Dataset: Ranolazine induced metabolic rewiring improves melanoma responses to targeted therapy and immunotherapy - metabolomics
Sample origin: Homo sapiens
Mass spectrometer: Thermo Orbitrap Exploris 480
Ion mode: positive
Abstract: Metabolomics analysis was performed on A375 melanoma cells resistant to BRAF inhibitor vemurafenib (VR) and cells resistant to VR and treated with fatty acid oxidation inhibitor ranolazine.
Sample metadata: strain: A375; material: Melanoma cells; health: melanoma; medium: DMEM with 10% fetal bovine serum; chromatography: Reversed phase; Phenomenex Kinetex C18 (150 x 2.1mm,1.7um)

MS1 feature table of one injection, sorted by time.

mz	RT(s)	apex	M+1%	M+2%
364.342	183	1.8e5	-	-
209.154	183	7.5e4	-	-
354.337	183	4.9e4	-	-
226.180	183	2.9e5	15	-
228.196	183	1.5e5	18	-
244.191	183	5.9e4	-	-
108.056	183	5.0e4	-	-
146.980	183	7.1e5	-	-
111.020	183	5.9e5	-	-
112.112	183	4.1e5	-	-
74.096	183	3.6e5	-	-
277.128	183	2.9e5	15	-
100.112	183	2.2e5	-	-
110.522	183	2.1e5	-	-
88.076	183	2.0e5	-	-
102.128	183	1.9e5	-	-
186.981	183	9.5e4	-	-
88.112	183	6.9e4	-	-
294.155	183	6.7e4	-	-
195.123	183	6.7e4	-	-
735.574	183	6.0e4	-	-
299.110	184	5.4e5	-	-
184.986	184	2.6e5	-	-
158.096	184	1.6e5	-	-
343.286	184	9.7e4	-	-
115.123	184	7.2e4	-	-
157.050	184	6.4e4	-	-
610.184	184	6.3e4	-	-
140.082	184	9.6e5	-	-
586.374	184	5.6e4	-	-
117.066	184	5.5e4	-	-
121.966	184	4.9e4	-	-
179.129	184	9.3e4	-	-
164.118	184	5.5e4	-	-
174.128	185	2.9e5	-	-
203.091	185	6.7e4	-	-
241.140	185	6.4e4	-	-
455.334	186	3.0e5	23	-
161.082	186	1.6e5	-	-
170.096	186	1.3e5	-	-
450.379	186	1.1e5	25	-
128.118	186	9.2e5	-	-
123.079	186	8.0e5	5	-
140.082	186	7.3e5	8	-
126.103	186	6.1e5	6	-
111.092	186	6.0e5	8	-
97.076	186	5.8e5	-	-
112.087	186	4.5e5	-	-
101.071	186	3.7e5	-	-
95.061	186	3.5e5	-	-
153.113	186	3.2e5	-	-
122.071	186	3.1e5	-	-
70.065	186	2.5e5	-	-
98.071	186	2.2e5	-	-
149.082	186	2.1e5	-	-
136.087	186	2.1e5	-	-
96.068	186	2.1e5	-	-
107.061	186	1.7e5	-	-
151.098	186	1.7e5	-	-
72.081	186	1.6e5	-	-
140.118	186	1.5e5	-	-
131.082	186	1.5e5	-	-
101.107	186	1.3e5	-	-
125.107	186	1.3e5	-	-
152.118	186	1.3e5	-	-
114.103	186	1.2e5	-	-
72.044	186	1.1e5	-	-
115.087	186	1.1e5	-	-
76.039	186	1.0e5	-	-
135.079	186	1.0e5	-	-
82.053	186	9.7e4	-	-
108.068	186	9.5e4	-	-
119.086	186	9.5e4	-	-
142.098	186	5.9e4	-	-
139.123	186	5.6e4	-	-
226.180	186	3.4e5	19	-
113.107	186	2.7e5	-	-
138.103	186	1.8e5	-	-
408.308	186	1.5e5	22	-
209.154	186	1.4e5	-	-
129.066	186	1.0e5	-	-
208.170	186	7.1e4	-	-
173.132	186	6.3e4	-	-
228.196	186	6.4e5	12	-
110.071	186	4.4e5	-	-
244.191	186	3.9e5	11	-
182.985	186	3.6e5	-	-
171.149	186	1.9e5	-	-
101.035	186	1.5e5	-	-
142.134	186	7.3e4	-	-
198.185	186	6.1e4	-	-
191.143	186	5.8e4	-	-
102.092	186	4.9e4	-	-
163.098	187	5.4e5	10	-
202.109	187	1.2e5	-	-
227.408	187	1.1e5	-	-
181.145	187	1.0e5	-	-
84.064	187	1.0e5	-	-
160.074	187	1.0e5	-	-
753.525	187	7.1e4	-	-
683.463	187	6.9e4	-	-
668.452	187	6.2e5	43	-
755.484	187	1.7e5	64	-
682.468	187	1.2e5	-	-
709.479	187	1.1e5	33	-
711.495	187	8.3e4	-	-
199.180	187	6.3e4	-	-
663.366	187	4.8e5	42	8
71.382	187	2.7e5	-	-
71.494	187	1.2e5	-	-
110.522	187	1.2e5	-	-
71.933	187	8.6e4	-	-
145.986	187	6.2e4	-	-
693.448	187	4.9e4	-	-
625.410	187	1.5e5	46	-
670.469	187	9.4e4	56	-
656.452	187	6.5e4	34	-
78.273	188	6.3e4	-	-
642.192	188	2.0e5	-	-
645.446	188	8.1e4	-	-
144.982	188	1.0e6	-	-
182.985	189	3.8e5	-	-
522.437	189	2.7e5	28	-
549.150	189	1.4e5	41	23
566.176	189	4.8e5	37	27
95.061	189	3.5e5	-	-
98.071	189	2.6e5	-	-
82.053	189	1.2e5	-	-
87.092	189	1.1e6	-	-
140.082	189	1.0e6	7	-
128.118	189	8.6e5	7	-
123.079	189	7.7e5	-	-
126.103	189	6.4e5	6	-
97.076	189	6.1e5	-	-
111.092	189	5.5e5	-	-
112.087	189	3.7e5	-	-
122.071	189	3.2e5	-	-
70.065	189	3.1e5	-	-
74.060	189	2.8e5	-	-
99.092	189	2.5e5	-	-
113.107	189	2.5e5	-	-
136.087	189	2.0e5	-	-
138.103	189	2.0e5	-	-
114.074	189	1.9e5	-	-
84.081	189	1.9e5	-	-
100.063	189	1.6e5	-	-
131.082	189	1.5e5	-	-
101.107	189	1.4e5	-	-
125.107	189	1.3e5	-	-
109.076	189	1.2e5	-	-
96.056	189	1.2e5	-	-
84.064	189	1.1e5	-	-
100.059	189	1.0e5	-	-
100.039	189	1.0e5	-	-
121.064	189	9.5e4	-	-
143.082	189	9.1e4	-	-
152.082	189	8.6e4	-	-
150.103	189	8.0e4	-	-
68.049	189	7.0e4	-	-
164.101	189	5.8e4	-	-
117.066	189	5.1e4	-	-
71.060	189	5.0e4	-	-
593.176	190	5.1e4	42	-
610.202	190	5.2e4	-	-
640.195	190	5.9e5	55	-
247.167	190	3.1e5	-	-
714.214	190	2.4e5	-	-
643.193	190	8.8e4	33	-
378.322	190	6.4e4	-	-
120.056	191	1.0e5	-	-
328.321	191	6.2e4	-	-
645.150	191	5.8e4	52	-
144.982	191	1.1e6	-	-
110.020	191	9.9e5	-	-
112.112	191	3.3e5	-	-
217.105	191	8.9e4	-	-
586.374	191	4.5e5	34	8
607.303	191	5.8e4	48	-
110.020	192	8.5e5	-	-
591.329	192	2.5e5	45	-
110.522	192	9.0e4	-	-
685.436	192	1.5e5	42	-
715.214	192	1.2e5	71	-
381.131	192	7.3e4	21	-
268.661	192	5.5e4	-	-
359.316	193	2.7e5	24	-
248.148	193	1.5e5	29	-
341.305	193	1.5e5	17	-
862.625	194	1.1e5	55	-
140.082	194	9.9e5	-	-
87.092	194	9.4e5	-	-
123.079	194	8.2e5	-	-
128.118	194	6.9e5	-	-
97.076	194	5.7e5	-	-
126.103	194	5.5e5	-	-
110.071	194	4.9e5	-	-
112.087	194	4.3e5	-	-
101.071	194	3.7e5	-	-
122.071	194	3.0e5	-	-
96.068	194	2.6e5	-	-
